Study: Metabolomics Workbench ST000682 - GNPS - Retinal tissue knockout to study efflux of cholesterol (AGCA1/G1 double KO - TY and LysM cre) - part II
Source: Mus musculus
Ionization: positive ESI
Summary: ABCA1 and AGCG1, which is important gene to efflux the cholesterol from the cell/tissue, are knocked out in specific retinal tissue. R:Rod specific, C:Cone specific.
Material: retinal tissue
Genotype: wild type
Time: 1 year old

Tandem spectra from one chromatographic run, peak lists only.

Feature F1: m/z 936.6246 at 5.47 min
Product m/z	Relative intensity
936.6278	35
932.5482	3
900.5594	12
878.5733	100
841.4846	3
717.4898	4
184.0735	10

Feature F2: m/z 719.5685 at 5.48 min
Product m/z	Relative intensity
719.5726	55
692.5220	100
692.4180	5
577.5212	5
413.2630	3
203.1281	3
184.0733	87

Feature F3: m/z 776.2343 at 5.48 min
Product m/z	Relative intensity
776.2352	32
741.2034	3
741.1828	3
719.5718	100
717.4463	2
692.5240	89
577.5213	3
519.1363	3
503.0981	4
445.1228	11
429.0924	5
414.2773	2
371.1027	14
359.0321	4
355.0751	11
299.0628	5
297.0870	4
184.0737	74

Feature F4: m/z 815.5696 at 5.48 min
Product m/z	Relative intensity
815.5754	100
798.5409	28
776.6119	3
776.5264	20
776.2268	51
752.5142	3
742.4476	3
741.1999	6
719.5693	99
692.5187	91
626.5244	81
625.5188	4
624.5178	3
577.5159	4
503.1198	5
445.1261	12
429.0916	11
371.1043	24
362.1723	4
359.0315	9
355.0728	21
299.0595	11
285.0078	5
233.1892	28
223.0639	4
219.1742	71
203.1454	3
184.0737	32

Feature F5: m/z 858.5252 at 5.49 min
Product m/z	Relative intensity
854.5698	100
815.5730	27
798.5372	3
776.2449	6
719.5829	13
692.5251	16
673.5364	3
673.5078	3
626.5238	20
624.5052	3
371.1038	3
233.1880	4
219.1744	9
184.0727	24

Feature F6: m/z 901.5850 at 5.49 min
Product m/z	Relative intensity
898.6851	6
860.5470	36
858.5554	8
854.5735	32
843.4792	5
842.4839	100
841.4772	10
815.5665	8
718.4901	91
717.4853	13
696.5039	5
692.5289	4
675.5374	40
626.5241	5

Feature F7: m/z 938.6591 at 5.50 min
Product m/z	Relative intensity
916.5279	22
901.5543	11
880.5764	100
879.5741	12
857.4530	5
842.4832	2
184.0730	8

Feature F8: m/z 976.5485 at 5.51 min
Product m/z	Relative intensity
976.5422	37
938.6284	19
916.5284	6
901.5552	2
880.5783	100
879.5738	12
184.0735	6

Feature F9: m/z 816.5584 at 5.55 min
Product m/z	Relative intensity
816.5633	100
799.5462	10
758.5643	1
731.5366	1
729.4847	1
631.5412	1
627.5285	31
626.5266	6
625.5238	5
609.5255	1
600.5099	1
341.2990	1
340.2965	1
339.2927	1
234.1937	2
233.1910	6
220.1783	6
219.1747	13
207.9978	1
184.0733	5

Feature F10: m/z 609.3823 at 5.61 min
Product m/z	Relative intensity
609.3821	100
551.3306	86
495.2649	51
439.2058	72
383.1425	29
327.0809	18
59.0631	20

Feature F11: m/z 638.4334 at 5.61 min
Product m/z	Relative intensity
638.4338	36
621.3108	100
609.3840	67
565.2506	15
551.3296	25
509.1815	26
495.2692	11
453.1241	5
439.2064	16
383.1423	6
335.1802	5
327.0764	3
279.1148	3
271.2074	2
223.0534	3
88.1130	7

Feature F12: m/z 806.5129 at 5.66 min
Product m/z	Relative intensity
803.9610	4
756.5538	100
718.5911	6
588.3350	6
370.1721	5
221.1800	2
220.1786	3
219.1736	3
186.0786	2
185.0765	5
184.0732	41

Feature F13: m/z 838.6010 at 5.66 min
Product m/z	Relative intensity
835.8524	2
830.5717	24
780.5544	7
697.5085	100
696.5074	25
695.5046	14
184.0733	5

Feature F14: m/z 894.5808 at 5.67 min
Product m/z	Relative intensity
894.5742	28
871.6154	8
854.5686	100
836.5210	22
697.5093	4
695.5021	16
184.0729	5

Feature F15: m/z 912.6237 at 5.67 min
Product m/z	Relative intensity
894.5738	36
871.6214	9
854.5684	100
836.5201	31
727.5547	21
697.5007	2
695.5035	29
184.0720	4

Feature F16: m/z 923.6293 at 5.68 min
Product m/z	Relative intensity
923.6353	7
912.5731	43
894.5655	38
871.6320	5
854.5704	100
836.5222	46
727.5587	41
726.5547	4
725.5546	2
697.5098	3
695.4988	36
184.0722	4

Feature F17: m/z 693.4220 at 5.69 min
Product m/z	Relative intensity
693.4154	100
675.4955	4
578.5203	25
528.8197	5
528.4822	5
519.1837	3
414.2746	12
413.2939	1
302.1480	9
185.0807	3
184.0826	4
155.0052	1
59.0639	30

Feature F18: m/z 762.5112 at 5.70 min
Product m/z	Relative intensity
762.5173	100
704.5806	62
703.5781	17
685.5648	2
621.4898	63
577.5208	60
185.0771	2
184.0740	45
125.0001	2

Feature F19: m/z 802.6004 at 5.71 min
Product m/z	Relative intensity
792.5583	17
785.5309	29
743.4626	6
729.4664	4
619.4694	6
220.1781	48
219.1747	100

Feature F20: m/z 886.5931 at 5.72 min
Product m/z	Relative intensity
802.5541	100
785.5315	11
743.4670	6
701.5515	51
619.4727	6
220.1782	17
219.1744	36

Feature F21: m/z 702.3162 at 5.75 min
Product m/z	Relative intensity
531.4064	100
345.2130	8
291.1989	3
273.1887	3
184.0733	11

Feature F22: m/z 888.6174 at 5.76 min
Product m/z	Relative intensity
830.5697	100
703.5676	48
702.5531	6
531.4069	16
184.0728	14

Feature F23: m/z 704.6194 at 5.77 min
Product m/z	Relative intensity
702.3382	11
686.5698	23
185.0752	51
184.9617	6
184.8563	7
184.0730	100
124.9998	9
86.0975	3

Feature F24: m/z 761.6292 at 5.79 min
Product m/z	Relative intensity
725.5577	57
707.5435	8
703.5753	100
666.4841	19
542.4913	13
184.0732	29

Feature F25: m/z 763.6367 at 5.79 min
Product m/z	Relative intensity
761.6120	22
725.5536	19
705.5804	23
704.5771	3
703.5754	100
666.4841	5
622.4906	42
621.4813	2
578.5221	70
577.5188	7
542.4939	2
184.0734	23

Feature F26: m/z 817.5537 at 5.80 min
Product m/z	Relative intensity
817.5474	73
800.5208	2
763.6180	7
763.5212	100
761.6209	6
744.4604	6
725.5562	7
705.5828	23
704.5836	3
703.5755	36
688.3990	5
666.4781	2
632.3395	3
628.5405	5
622.4896	66
621.4891	4
578.5222	94
577.5204	9
526.2901	2
235.1707	3
219.1746	34
184.0733	4
179.1065	7

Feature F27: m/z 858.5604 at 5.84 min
Product m/z	Relative intensity
771.4974	3
673.5172	11
651.5357	100
385.2770	2
341.3066	4
207.9981	7
186.0776	2
185.0764	6
184.0731	27

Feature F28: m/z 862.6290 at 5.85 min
Product m/z	Relative intensity
858.5912	100
844.6142	13
771.4958	3
677.5507	42
673.5185	6
651.5377	5
538.5189	2
520.5089	11
264.2675	3
184.0734	8

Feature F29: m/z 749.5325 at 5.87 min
Product m/z	Relative intensity
749.5305	4
744.5552	100
730.5946	54
730.5349	7
577.5189	36
184.0731	35

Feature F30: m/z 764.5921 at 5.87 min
Product m/z	Relative intensity
764.5836	34
744.5555	18
730.5948	12
706.5387	100
623.5009	7
579.5237	3
577.5204	10
184.0733	19

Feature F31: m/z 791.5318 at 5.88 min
Product m/z	Relative intensity
782.5705	100
733.5623	2
706.5391	5
650.5084	9
370.3549	4
369.3522	4
184.0730	21

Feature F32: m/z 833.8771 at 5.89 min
Product m/z	Relative intensity
791.5638	70
782.5695	100
733.5510	7
706.5352	6
650.5125	21
649.5109	5
648.5038	3
606.5419	4
405.3936	2
404.3870	4
370.3559	9
369.3515	9
185.0758	5
184.0727	40

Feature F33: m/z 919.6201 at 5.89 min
Product m/z	Relative intensity
919.6174	13
834.5314	12
833.6132	100
798.5187	4
791.5641	18
782.5722	25
651.5338	12
650.5123	5
649.5193	3
552.3422	3
185.0746	2
184.0728	13

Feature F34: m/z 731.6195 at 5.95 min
Product m/z	Relative intensity
727.5720	9
713.5829	3
637.2906	64
449.1312	4
369.3513	20
186.0773	11
185.0761	27
184.0731	100

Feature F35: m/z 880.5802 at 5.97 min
Product m/z	Relative intensity
880.5825	50
834.5906	100
822.6008	3
812.5463	13
695.5060	16
649.5159	9
627.5369	38
341.3070	2
207.9969	3
184.0734	15

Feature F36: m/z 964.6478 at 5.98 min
Product m/z	Relative intensity
906.6013	57
880.5790	100
834.5714	98
822.6222	4
822.5871	4
812.5505	8
807.5781	4
695.5054	36
649.5169	4
627.5345	23
184.0730	18

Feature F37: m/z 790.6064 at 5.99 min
Product m/z	Relative intensity
790.5993	33
754.5386	72
735.5653	56
732.5554	100
695.4614	12
649.5170	10
605.5400	10
571.4649	10
549.4893	4
404.3884	2
369.3513	6
184.0735	21

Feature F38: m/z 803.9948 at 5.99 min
Product m/z	Relative intensity
792.5819	13
790.6008	6
790.5481	4
775.5536	7
754.5353	11
735.5703	7
734.5612	11
732.5558	38
649.5228	4
605.5462	4
603.5372	100
184.0725	3

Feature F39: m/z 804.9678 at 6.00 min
Product m/z	Relative intensity
792.5776	13
790.5823	11
775.5440	5
754.5424	13
735.5596	8
734.5660	10
732.5569	33
695.4550	2
651.5305	2
649.5194	2
605.5397	3
603.5334	100
184.0738	6

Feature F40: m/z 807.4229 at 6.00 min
Product m/z	Relative intensity
805.0026	22
624.5085	3
551.3333	3
497.3440	4
496.3405	3
185.0749	35
184.9632	4
184.8567	7
184.0729	100
124.9999	9
86.0974	4

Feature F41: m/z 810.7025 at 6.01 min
Product m/z	Relative intensity
808.0016	4
807.5774	90
625.5186	11
187.0807	6
186.0782	26
185.0764	37
184.0736	100
124.9996	4

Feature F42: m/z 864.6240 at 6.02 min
Product m/z	Relative intensity
822.6035	5
810.5851	6
806.5698	100
723.5353	26
184.0733	12

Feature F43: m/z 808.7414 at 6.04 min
Product m/z	Relative intensity
806.0005	14
705.5929	4
497.3418	2
186.0774	24
185.0757	43
184.9614	2
184.0732	100
125.0000	5
86.0975	2

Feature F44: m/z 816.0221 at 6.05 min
Product m/z	Relative intensity
808.5783	100
807.5716	37
806.5707	21
799.5482	5
675.5255	29
674.5212	34
673.5157	4
627.5349	44
341.3062	3
186.0778	4
185.0759	11
184.0733	36

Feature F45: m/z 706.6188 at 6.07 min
Product m/z	Relative intensity
577.5176	30
185.0760	8
184.0732	100

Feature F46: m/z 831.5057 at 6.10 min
Product m/z	Relative intensity
814.5515	76
673.5225	49
629.5514	100
628.5411	4
627.5344	4
184.0727	3

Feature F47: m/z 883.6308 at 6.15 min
Product m/z	Relative intensity
866.5677	56
832.5876	40
808.5804	18
783.5786	12
782.5632	27
725.5422	35
724.5380	5
698.5214	8
697.5145	18
185.0759	6
184.0743	100

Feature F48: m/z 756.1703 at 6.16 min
Product m/z	Relative intensity
749.6093	100
749.5384	9
739.5704	5
691.5486	4
608.5121	2
557.5193	2
185.0799	2
184.0727	81

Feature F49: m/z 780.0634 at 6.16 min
Product m/z	Relative intensity
763.5269	4
759.5861	4
758.5997	2
758.5642	3
756.5660	9
756.5354	12
749.6073	100
749.5283	6
721.5165	2
721.4699	15
691.5434	2
651.5356	18
624.4947	2
615.5515	2
608.5076	3
597.4840	14
591.5379	3
575.5020	5
341.3098	3
184.0733	47
146.9821	4

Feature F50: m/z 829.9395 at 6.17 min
Product m/z	Relative intensity
804.5518	100
792.5622	4
784.5776	18
745.4785	15
621.4885	18

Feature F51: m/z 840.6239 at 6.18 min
Product m/z	Relative intensity
804.5529	17
784.5804	3
782.5705	100
745.4791	3
699.5352	83
655.5563	13
621.4863	2
184.0732	13
